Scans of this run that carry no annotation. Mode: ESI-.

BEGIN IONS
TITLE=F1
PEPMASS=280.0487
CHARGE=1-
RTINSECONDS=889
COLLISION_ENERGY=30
130.0153 71
131.0122 100
148.0262 33
149.0237 59
191.0140 11
192.9873 9
217.0329 17
218.0312 90
219.0267 53
233.0430 11
233.1511 10
238.9923 11
240.9882 21
258.9995 11
260.9956 22
END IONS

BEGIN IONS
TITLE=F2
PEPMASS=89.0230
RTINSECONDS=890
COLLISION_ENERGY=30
60.6621 7
63.8762 6
67.5323 6
70.6470 6
71.4634 16
72.8617 6
77.5517 6
89.0232 100
END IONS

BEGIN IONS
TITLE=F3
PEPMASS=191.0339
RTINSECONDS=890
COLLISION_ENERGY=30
58.9932 13
87.9239 5
102.9472 100
103.9188 4
105.0155 4
111.0073 5
129.0198 2
130.0152 6
131.0123 2
146.9372 34
170.9852 5
END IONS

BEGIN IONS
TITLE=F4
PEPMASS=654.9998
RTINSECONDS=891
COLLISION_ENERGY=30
427.0092 27
435.0124 25
450.9993 36
470.9997 32
490.9754 100
530.9917 34
550.9907 37
554.9991 27
END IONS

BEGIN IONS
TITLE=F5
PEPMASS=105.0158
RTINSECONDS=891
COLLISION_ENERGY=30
50.1689 23
60.6644 25
70.4699 100
78.9341 22
97.8409 22
END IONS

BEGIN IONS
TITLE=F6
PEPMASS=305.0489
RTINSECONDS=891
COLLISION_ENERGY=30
129.0198 5
130.0162 15
131.0126 11
144.0314 3
145.0284 5
154.9915 3
173.0271 36
174.0242 100
175.0191 50
181.0061 3
201.0132 4
216.9904 4
218.0310 3
220.9830 4
231.0482 2
242.0348 3
243.0299 9
244.0290 10
244.9823 9
259.0390 3
261.0437 12
262.0379 16
264.9882 6
284.9978 3
286.0406 10
287.0388 54
288.0338 40
END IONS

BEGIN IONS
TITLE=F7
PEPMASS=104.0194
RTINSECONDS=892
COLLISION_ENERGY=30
50.6257 71
66.1016 88
72.1600 100
72.5026 94
END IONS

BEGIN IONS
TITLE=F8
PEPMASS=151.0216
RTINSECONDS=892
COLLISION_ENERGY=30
67.9804 3
104.0196 19
105.0158 100
128.0330 4
130.0166 13
131.0122 47
END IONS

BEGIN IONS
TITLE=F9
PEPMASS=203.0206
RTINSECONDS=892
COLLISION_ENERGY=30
129.0198 8
130.0166 20
157.0152 35
158.0108 100
END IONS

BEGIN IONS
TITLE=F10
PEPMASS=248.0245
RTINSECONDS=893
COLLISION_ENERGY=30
89.0033 4
101.0209 3
102.0036 6
102.9997 13
112.9837 5
117.0161 7
130.0152 12
131.0123 17
132.8302 3
156.0123 5
173.0270 18
174.0242 72
175.0192 50
176.9948 3
178.9904 3
184.0016 5
201.0217 21
202.0197 100
203.0147 68
206.9874 5
217.0331 17
218.0307 63
219.0265 37
220.0294 17
221.0266 6
226.9950 6
228.9913 14
231.0515 4
END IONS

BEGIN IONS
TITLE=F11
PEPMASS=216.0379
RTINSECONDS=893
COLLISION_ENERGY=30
59.0124 1
72.9762 1
85.0125 3
86.0085 9
87.0051 4
114.0702 1
130.0152 2
143.0348 3
152.9959 2
171.0303 11
176.9971 2
194.9862 1
197.0032 2
198.0274 1
199.0221 6
207.2079 1
216.0385 100
END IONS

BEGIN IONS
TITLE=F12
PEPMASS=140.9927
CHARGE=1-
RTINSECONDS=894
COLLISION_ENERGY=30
59.6256 100
72.0080 91
72.9733 91
73.9859 93
113.5267 92
END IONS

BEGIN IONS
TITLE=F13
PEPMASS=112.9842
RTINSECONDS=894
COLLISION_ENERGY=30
68.9943 100
112.9848 2
END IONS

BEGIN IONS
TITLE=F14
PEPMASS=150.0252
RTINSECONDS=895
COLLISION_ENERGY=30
81.0504 5
92.0886 5
104.0197 59
105.0157 100
118.1310 5
130.0164 35
131.0120 61
END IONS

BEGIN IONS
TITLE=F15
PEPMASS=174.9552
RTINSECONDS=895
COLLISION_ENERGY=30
70.9708 2
118.9645 6
146.9593 100
154.9915 5
160.9761 10
174.9555 13
END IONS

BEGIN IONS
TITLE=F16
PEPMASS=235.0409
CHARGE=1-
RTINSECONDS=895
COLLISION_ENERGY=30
87.0044 4
89.0033 13
102.0036 17
102.9997 100
103.9190 5
104.0196 6
105.0158 8
131.0123 8
145.0284 6
150.9999 8
158.0108 6
159.0081 24
170.9857 8
173.0269 12
174.0239 20
175.0193 6
188.0386 29
189.0361 57
194.9888 9
214.9946 20
216.0385 6
217.0330 44
218.0311 88
235.0426 21
END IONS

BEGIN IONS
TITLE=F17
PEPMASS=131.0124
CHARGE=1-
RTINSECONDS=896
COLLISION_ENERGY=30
70.1821 100
82.9347 17
91.0621 15
97.7226 22
116.6938 17
131.0123 20
END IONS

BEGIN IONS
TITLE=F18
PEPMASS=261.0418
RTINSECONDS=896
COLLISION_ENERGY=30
129.0198 26
130.0166 100
131.0123 62
216.0386 3
217.0329 16
218.0310 26
219.0268 4
242.0351 2
243.0311 10
244.0260 9
261.0396 10
END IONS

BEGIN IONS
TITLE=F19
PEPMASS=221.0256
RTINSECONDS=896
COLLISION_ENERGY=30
58.9931 3
89.0036 19
92.9947 5
103.9190 3
113.0008 6
130.0166 6
131.0123 19
144.0314 5
145.0284 9
154.9915 8
174.0239 32
175.0191 100
176.0178 10
180.9899 2
185.8742 3
191.0140 7
END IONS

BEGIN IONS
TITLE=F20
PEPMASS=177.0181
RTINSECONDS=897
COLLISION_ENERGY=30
54.0217 8
87.0051 8
92.9946 87
113.0008 100
130.0166 15
131.0128 38
132.0120 76
145.0284 12
146.9609 8
177.0190 33
END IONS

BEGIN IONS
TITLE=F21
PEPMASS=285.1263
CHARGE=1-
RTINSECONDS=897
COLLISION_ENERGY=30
70.0949 7
78.9574 32
80.0574 1
90.9172 2
93.0328 9
117.0041 1
137.0004 3
139.1113 2
157.0077 2
171.0048 1
172.9987 8
180.9922 2
185.1528 2
216.9874 4
223.2056 2
239.1992 2
244.9823 8
264.9881 9
285.1256 100
END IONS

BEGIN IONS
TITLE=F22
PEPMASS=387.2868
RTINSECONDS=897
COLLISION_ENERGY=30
57.9006 5
59.0125 5
75.0074 10
80.9260 5
96.9403 5
102.0544 100
216.9904 10
243.0056 8
263.0109 13
282.9824 12
283.2761 16
306.9796 9
326.9869 13
341.9990 6
346.9901 9
366.9805 27
367.9810 5
END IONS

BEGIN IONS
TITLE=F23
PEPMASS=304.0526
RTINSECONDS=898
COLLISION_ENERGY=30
111.8565 4
129.0198 10
130.0165 20
131.0123 8
144.0314 6
145.0284 8
154.9915 5
172.0296 14
173.0270 84
174.0242 100
175.0190 23
185.0597 7
198.9983 4
216.9904 5
220.9830 5
242.0348 7
243.0307 12
244.9830 9
258.0414 6
259.0430 4
260.0464 10
261.0439 17
262.0386 4
264.9923 10
282.9824 8
285.0435 6
286.0413 49
287.0394 73
END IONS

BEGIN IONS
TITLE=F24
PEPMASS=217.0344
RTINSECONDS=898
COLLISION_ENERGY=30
85.0117 1
86.0085 6
87.0051 5
118.1590 1
130.0152 1
143.0348 1
144.0316 3
152.9959 1
171.0304 3
172.0273 11
183.0348 1
187.8683 1
197.0032 1
199.0229 3
200.0196 3
217.0358 100
END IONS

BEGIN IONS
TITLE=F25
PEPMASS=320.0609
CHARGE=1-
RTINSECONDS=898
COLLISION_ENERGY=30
130.0152 18
131.0123 38
144.0330 11
145.0284 14
173.0269 17
174.0243 100
175.0194 100
188.0398 57
189.0363 63
204.9881 17
214.9942 15
234.9989 12
238.9923 13
240.9882 12
245.0266 11
254.9864 11
258.0414 15
276.0549 29
277.0495 16
278.9841 20
281.0016 13
287.0395 15
288.0338 36
289.0333 22
298.9917 18
301.0520 24
302.0503 92
303.0487 25
END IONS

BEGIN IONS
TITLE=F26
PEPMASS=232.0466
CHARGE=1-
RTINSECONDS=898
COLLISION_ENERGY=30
86.0083 3
87.0052 6
99.9243 2
100.0248 1
101.0209 3
102.0033 2
102.9997 1
115.9191 2
116.9273 1
130.0152 1
143.9510 1
144.9225 1
187.0430 1
187.8707 1
200.0194 1
210.9992 1
213.0136 1
214.0376 1
232.0474 100
END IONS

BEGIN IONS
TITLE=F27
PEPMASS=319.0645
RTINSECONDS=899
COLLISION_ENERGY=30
67.9554 9
130.0166 22
131.0123 29
144.0330 11
173.0269 31
174.0243 100
175.0198 43
187.0431 23
188.0393 58
189.0339 34
194.9862 13
214.9946 41
232.9823 13
234.9989 16
238.9923 19
244.0293 15
261.8335 9
275.0573 10
276.0549 17
278.9886 24
287.0395 31
288.0338 31
290.9867 10
298.9917 36
300.0587 12
301.0511 56
302.0505 65
END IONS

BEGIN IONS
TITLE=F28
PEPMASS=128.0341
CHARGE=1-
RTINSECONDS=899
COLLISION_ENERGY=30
51.3258 35
52.1524 31
62.6944 30
72.6392 38
72.9762 43
73.8346 38
77.4294 29
118.0495 31
128.0344 100
END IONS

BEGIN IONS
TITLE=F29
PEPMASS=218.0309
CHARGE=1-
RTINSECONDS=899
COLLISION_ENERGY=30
86.0084 3
87.0052 6
130.0152 1
144.0311 3
145.0284 2
171.0302 1
172.0273 8
173.0245 8
199.0223 1
200.0194 1
201.0159 1
218.0310 100
END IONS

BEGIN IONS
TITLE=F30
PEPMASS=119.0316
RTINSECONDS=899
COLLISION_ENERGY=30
72.3459 100
76.4640 53
82.5627 48
83.3900 53
95.7082 55
103.4683 61
END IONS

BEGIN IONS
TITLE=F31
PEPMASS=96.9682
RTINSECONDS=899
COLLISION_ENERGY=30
50.9449 2
78.9574 100
79.9556 5
END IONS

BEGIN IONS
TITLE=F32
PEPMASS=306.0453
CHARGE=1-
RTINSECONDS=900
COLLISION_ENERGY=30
129.0184 2
130.0165 15
131.0123 23
145.0284 3
173.0269 17
174.0243 92
175.0193 100
216.9874 3
218.0310 4
219.0268 3
243.0307 5
244.0257 12
245.0230 5
261.0442 11
262.0382 22
263.0343 8
264.9882 3
266.9876 9
284.9933 2
287.0395 29
288.0335 67
289.0327 23
306.0430 3
END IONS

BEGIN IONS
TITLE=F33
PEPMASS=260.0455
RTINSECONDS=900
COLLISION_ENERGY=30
128.0235 4
129.0198 62
130.0166 100
131.0123 29
216.0385 11
217.0358 28
218.0310 11
242.0345 7
243.0307 14
260.0465 8
END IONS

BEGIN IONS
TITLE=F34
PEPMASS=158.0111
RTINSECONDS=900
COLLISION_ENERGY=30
70.9975 3
86.9921 4
92.9938 2
102.9868 4
114.9876 9
129.0195 12
130.0166 100
131.0122 99
148.0262 3
158.0108 23
END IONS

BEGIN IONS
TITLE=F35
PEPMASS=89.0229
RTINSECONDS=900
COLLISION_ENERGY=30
52.1203 7
62.1918 7
66.3413 7
70.2494 8
72.9762 8
89.0233 100
END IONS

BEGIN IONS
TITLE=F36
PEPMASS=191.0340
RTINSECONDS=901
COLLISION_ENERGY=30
58.9932 13
87.9237 5
102.9472 100
103.9190 4
105.0158 4
111.0074 3
130.0165 7
131.0123 2
146.9372 31
170.9878 4
END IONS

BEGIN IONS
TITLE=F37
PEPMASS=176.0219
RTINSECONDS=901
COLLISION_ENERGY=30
63.0761 3
66.0440 3
92.9947 22
106.8985 3
113.0008 15
118.9647 11
130.0166 7
131.0137 9
142.0518 3
146.9608 100
147.9630 4
154.9915 5
160.9758 7
176.0228 13
END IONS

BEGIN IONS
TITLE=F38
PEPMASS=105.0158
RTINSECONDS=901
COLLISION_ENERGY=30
59.6942 41
64.8578 47
71.4771 100
END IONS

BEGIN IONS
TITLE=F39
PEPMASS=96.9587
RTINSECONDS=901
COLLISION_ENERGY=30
78.9574 98
79.9556 5
96.9584 100
END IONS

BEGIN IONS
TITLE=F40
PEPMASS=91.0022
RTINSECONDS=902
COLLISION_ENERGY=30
62.5909 23
70.4688 100
73.5682 27
74.3829 24
80.7178 22
END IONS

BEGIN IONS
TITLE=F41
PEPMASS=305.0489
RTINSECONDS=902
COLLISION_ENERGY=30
129.0198 4
130.0164 15
131.0121 12
144.0330 2
145.0284 5
159.0445 2
173.0269 38
174.0242 100
175.0192 43
181.0084 3
216.9904 2
218.0310 3
220.9830 5
224.9971 2
243.0301 8
244.0286 9
244.9830 8
258.0453 3
260.0464 3
261.0445 10
262.0386 12
264.9906 8
284.9978 3
286.0411 12
287.0392 49
288.0337 36
END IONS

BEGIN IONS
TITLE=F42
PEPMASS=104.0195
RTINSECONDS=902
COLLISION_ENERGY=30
54.8002 44
60.7106 45
62.5947 46
70.6577 100
73.3091 43
80.0371 41
97.3262 52
97.7217 65
END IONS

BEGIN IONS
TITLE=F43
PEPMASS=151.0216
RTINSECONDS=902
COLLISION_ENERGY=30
104.0196 11
105.0160 100
130.0152 11
131.0123 35
END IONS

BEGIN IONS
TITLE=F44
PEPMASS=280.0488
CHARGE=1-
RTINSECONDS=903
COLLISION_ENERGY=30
72.9762 9
127.9300 9
130.0166 73
131.0120 90
147.0082 10
148.0279 30
149.0235 59
185.7853 9
197.0032 13
217.0359 15
218.0308 100
219.0267 55
233.0430 18
235.0468 9
238.9958 13
240.9882 20
244.0293 13
258.9955 13
262.0386 10
END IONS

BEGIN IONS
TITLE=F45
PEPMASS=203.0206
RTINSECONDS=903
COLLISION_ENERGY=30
129.0197 7
130.0166 18
157.0151 34
158.0108 100
END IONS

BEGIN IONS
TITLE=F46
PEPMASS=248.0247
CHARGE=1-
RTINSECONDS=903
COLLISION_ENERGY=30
79.9563 4
87.0051 5
94.9929 3
101.0209 4
102.0036 7
102.9999 15
115.0190 4
117.0161 6
130.0152 9
131.0124 14
156.0123 4
157.0077 4
173.0269 15
174.0244 75
175.0192 53
176.9971 4
184.0016 10
201.0219 18
202.0198 100
203.0144 63
217.0355 15
218.0309 55
219.0262 32
220.0291 15
221.0266 11
226.9950 5
228.9901 8
231.0515 6
END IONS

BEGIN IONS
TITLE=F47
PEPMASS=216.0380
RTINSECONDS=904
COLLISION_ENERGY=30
52.9630 1
85.0125 3
86.0085 10
87.0051 4
124.9050 1
135.8187 1
143.0348 4
152.9959 1
156.9890 1
169.1597 1
170.0354 1
170.8013 1
171.0303 12
176.9971 2
194.9862 2
197.0005 2
198.0274 3
199.0223 7
201.0456 1
205.7837 1
216.0385 100
END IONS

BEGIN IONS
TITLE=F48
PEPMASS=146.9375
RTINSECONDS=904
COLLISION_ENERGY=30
58.3038 72
67.4960 85
72.0097 93
77.4824 81
85.1942 78
102.9472 100
105.2520 73
END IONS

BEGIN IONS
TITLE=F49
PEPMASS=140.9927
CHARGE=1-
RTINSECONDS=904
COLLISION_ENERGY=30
51.4810 100
55.9373 92
61.8711 90
62.4760 92
64.7370 94
70.0660 86
82.1925 96
97.7135 96
104.9230 83
133.5900 93
END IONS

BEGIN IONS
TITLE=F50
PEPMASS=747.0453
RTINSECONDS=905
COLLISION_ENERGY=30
415.4006 32
439.0070 26
482.9843 60
502.9965 61
522.9940 76
543.0065 100
563.0095 60
583.0154 48
623.0466 33
627.0039 35
END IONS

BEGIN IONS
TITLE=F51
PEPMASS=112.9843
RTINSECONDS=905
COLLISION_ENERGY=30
52.8142 2
66.6256 2
68.9942 100
71.1151 2
71.4645 5
100.7940 2
108.3419 2
110.1044 2
112.9848 5
END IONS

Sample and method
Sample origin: Homo sapiens
Acquired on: Agilent 6545 QTOF
Study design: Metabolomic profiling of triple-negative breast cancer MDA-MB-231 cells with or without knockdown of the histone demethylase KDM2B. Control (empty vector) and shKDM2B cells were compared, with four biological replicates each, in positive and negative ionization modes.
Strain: MDA-MB-231
Genotype: control (empty vector)
Material: breast cancer cells
Extract: 80% methanol
This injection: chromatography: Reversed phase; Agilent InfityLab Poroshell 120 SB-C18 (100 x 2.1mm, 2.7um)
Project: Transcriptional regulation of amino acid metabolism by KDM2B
